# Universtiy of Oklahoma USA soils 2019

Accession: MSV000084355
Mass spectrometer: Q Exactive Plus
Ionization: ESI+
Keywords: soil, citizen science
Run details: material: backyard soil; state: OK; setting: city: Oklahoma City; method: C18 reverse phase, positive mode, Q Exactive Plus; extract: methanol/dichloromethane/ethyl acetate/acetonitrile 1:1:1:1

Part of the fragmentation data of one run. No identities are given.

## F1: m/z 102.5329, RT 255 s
strong (>30%): 56.9655 79.0184
medium (5-30%): 70.0131 88.0236

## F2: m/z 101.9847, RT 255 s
strong (>30%): 56.9655 79.0184
medium (5-30%): 70.0131 88.0235

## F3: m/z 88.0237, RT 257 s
strong (>30%): 70.0657
medium (5-30%): 60.0452 71.0133
weak (<5%): 71.0863

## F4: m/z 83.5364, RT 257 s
strong (>30%): 56.0502
medium (5-30%): 53.6392 53.8115 55.0549 65.5951

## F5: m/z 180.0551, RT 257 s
strong (>30%): 56.9655
medium (5-30%): 97.9916 116.0020 174.9848
weak (<5%): 54.0345 139.0177

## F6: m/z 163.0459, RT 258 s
strong (>30%): 139.9821 140.0297 163.0457
medium (5-30%): 80.9456 116.9663 122.0191 138.0342
weak (<5%): 84.9602 98.9560 105.0337 117.0699

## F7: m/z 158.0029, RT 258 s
strong (>30%): 97.0079 106.9922 125.0025
medium (5-30%): 56.9654 78.9975 120.0239 130.0081 148.0183
weak (<5%): 158.0026

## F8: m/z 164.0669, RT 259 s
strong (>30%): 100.0247
medium (5-30%): 82.0142 118.0350 123.0403 140.9823 141.0246
weak (<5%): 139.9821

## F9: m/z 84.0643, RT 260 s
strong (>30%): 56.0502

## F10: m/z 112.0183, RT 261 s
strong (>30%): 56.9656 68.0081 77.0134 89.0023 98.0075
medium (5-30%): 52.0489 61.0402 86.0184
weak (<5%): 75.0475 84.9890

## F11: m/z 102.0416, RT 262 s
strong (>30%): 56.9655 79.0184
medium (5-30%): 70.0131 88.0236

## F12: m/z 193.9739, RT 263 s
strong (>30%): 135.0440
medium (5-30%): 58.0658 107.0494

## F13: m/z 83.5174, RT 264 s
strong (>30%): 56.0502
medium (5-30%): 51.4001 63.5962 65.8912 66.5198

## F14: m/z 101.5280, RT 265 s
strong (>30%): 56.9655 79.0183
medium (5-30%): 70.0131 88.0235

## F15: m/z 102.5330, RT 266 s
strong (>30%): 56.9655 79.0183
medium (5-30%): 70.0131 88.0235

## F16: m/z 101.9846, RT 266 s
strong (>30%): 56.9655 79.0184
medium (5-30%): 70.0131 88.0235

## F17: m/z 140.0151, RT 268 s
strong (>30%): 74.0970
medium (5-30%): 56.9655 114.0890 116.9659 116.9724

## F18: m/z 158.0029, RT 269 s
strong (>30%): 97.0079 106.9922 125.0025
medium (5-30%): 56.9655 78.9975 120.0236 130.0080 148.0182
weak (<5%): 158.0027

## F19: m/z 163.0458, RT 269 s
strong (>30%): 139.9821 140.0298 163.0458
medium (5-30%): 80.9456 105.0338 116.9664 122.0191 138.0339
weak (<5%): 84.9601 98.9560

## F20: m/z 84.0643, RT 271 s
strong (>30%): 56.0502
weak (<5%): 67.0550

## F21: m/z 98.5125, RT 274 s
strong (>30%): 56.9655

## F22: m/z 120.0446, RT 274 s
strong (>30%): 102.0917
medium (5-30%): 74.0608 97.0078 103.0547 120.0446

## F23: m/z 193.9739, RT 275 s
strong (>30%): 135.0440
medium (5-30%): 58.0658 107.0494

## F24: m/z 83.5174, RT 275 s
strong (>30%): 56.0501 70.9574
medium (5-30%): 52.8979 70.9541

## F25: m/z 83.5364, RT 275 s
strong (>30%): 56.0502
medium (5-30%): 55.0549 73.0300 75.8925

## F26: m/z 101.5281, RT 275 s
strong (>30%): 56.9655 79.0183
medium (5-30%): 70.0131 88.0235

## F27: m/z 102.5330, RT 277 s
strong (>30%): 56.9655 79.0184
medium (5-30%): 70.0131 88.0235

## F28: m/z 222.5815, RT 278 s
strong (>30%): 176.9806 199.9966
medium (5-30%): 54.0346 56.9655 103.0070 121.0172 158.9697 163.0178 170.0123 181.9859 184.0280 188.0231 194.9914 202.0388

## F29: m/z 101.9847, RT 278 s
strong (>30%): 56.9655 79.0184
medium (5-30%): 70.0132 88.0236

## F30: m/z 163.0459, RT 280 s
strong (>30%): 139.9821 140.0297 163.0458
medium (5-30%): 56.9654 80.9457 105.0338 116.9665 122.0193 138.0339
weak (<5%): 84.9602

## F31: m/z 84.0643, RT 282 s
strong (>30%): 56.0502
weak (<5%): 62.0812

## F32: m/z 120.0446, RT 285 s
strong (>30%): 102.0917
medium (5-30%): 59.0738 92.0497 120.0446
weak (<5%): 65.0090

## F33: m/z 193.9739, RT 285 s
strong (>30%): 135.0440
medium (5-30%): 58.0658 107.0493

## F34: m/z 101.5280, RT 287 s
strong (>30%): 56.9655 79.0183
medium (5-30%): 70.0131 88.0235

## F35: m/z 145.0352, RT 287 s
strong (>30%): 122.0193
medium (5-30%): 60.9871 78.9975 97.0079 145.0350
weak (<5%): 104.0089 121.9662

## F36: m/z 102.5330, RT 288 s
strong (>30%): 56.9655 79.0183
medium (5-30%): 70.0130 88.0235

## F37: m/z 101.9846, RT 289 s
strong (>30%): 56.9655 79.0183
medium (5-30%): 70.0131 88.0235

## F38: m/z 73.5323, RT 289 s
strong (>30%): 56.0502 57.0342
medium (5-30%): 58.3855 63.4718

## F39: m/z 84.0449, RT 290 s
strong (>30%): 84.0448
medium (5-30%): 56.0502

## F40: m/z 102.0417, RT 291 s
strong (>30%): 56.9655 79.0184
medium (5-30%): 70.0131 88.0235

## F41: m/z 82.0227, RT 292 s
strong (>30%): 56.9655
medium (5-30%): 67.5104 71.1670 76.5156
weak (<5%): 58.5054 79.0183

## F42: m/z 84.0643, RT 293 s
strong (>30%): 56.0502

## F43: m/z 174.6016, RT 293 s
strong (>30%): 84.9601 92.9499
medium (5-30%): 56.9656 58.9611 99.9871 102.9704 113.9638 122.0193 141.9586 148.0880 150.0143 151.0172 159.9689 163.0932

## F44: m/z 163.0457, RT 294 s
strong (>30%): 140.0297 163.0457
medium (5-30%): 80.9456 116.9664 122.0192 138.0341 139.9822
weak (<5%): 84.9601 105.0338

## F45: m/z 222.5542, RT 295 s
strong (>30%): 176.9804 199.9964
medium (5-30%): 56.9655 158.9695 174.9851 181.9857 194.9911
weak (<5%): 82.9955 97.9916 122.0090

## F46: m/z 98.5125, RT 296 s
strong (>30%): 56.9655

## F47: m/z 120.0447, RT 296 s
strong (>30%): 102.0918
medium (5-30%): 74.0600 86.8706 120.0447

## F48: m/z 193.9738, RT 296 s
strong (>30%): 135.0440
medium (5-30%): 58.0658 107.0494

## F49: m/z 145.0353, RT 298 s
strong (>30%): 122.0193
medium (5-30%): 78.9975 97.0079 145.0351
weak (<5%): 60.9872 104.0088 121.9663

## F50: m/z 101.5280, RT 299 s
strong (>30%): 56.9655 79.0183
medium (5-30%): 70.0131 88.0235

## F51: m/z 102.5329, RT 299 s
strong (>30%): 56.9655 79.0184
medium (5-30%): 70.0131 88.0235

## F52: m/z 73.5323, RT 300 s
strong (>30%): 56.0502 71.0221
medium (5-30%): 54.5248 55.0550 56.3662 57.0342

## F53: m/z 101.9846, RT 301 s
strong (>30%): 56.9655 79.0183
medium (5-30%): 70.0131 88.0235

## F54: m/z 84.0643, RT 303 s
strong (>30%): 56.0502

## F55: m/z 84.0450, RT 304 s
strong (>30%): 84.0449
medium (5-30%): 56.0502

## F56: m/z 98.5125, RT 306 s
strong (>30%): 56.9655

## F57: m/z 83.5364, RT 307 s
strong (>30%): 56.0501
medium (5-30%): 57.5592 68.9662

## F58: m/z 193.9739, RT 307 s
strong (>30%): 135.0441
medium (5-30%): 58.0658 107.0494

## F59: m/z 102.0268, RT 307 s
strong (>30%): 56.9655 79.0184
medium (5-30%): 70.0131 88.0235

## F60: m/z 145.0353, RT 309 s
strong (>30%): 122.0194
medium (5-30%): 78.9975 97.0080 121.9664 145.0352
weak (<5%): 60.9872 104.0091
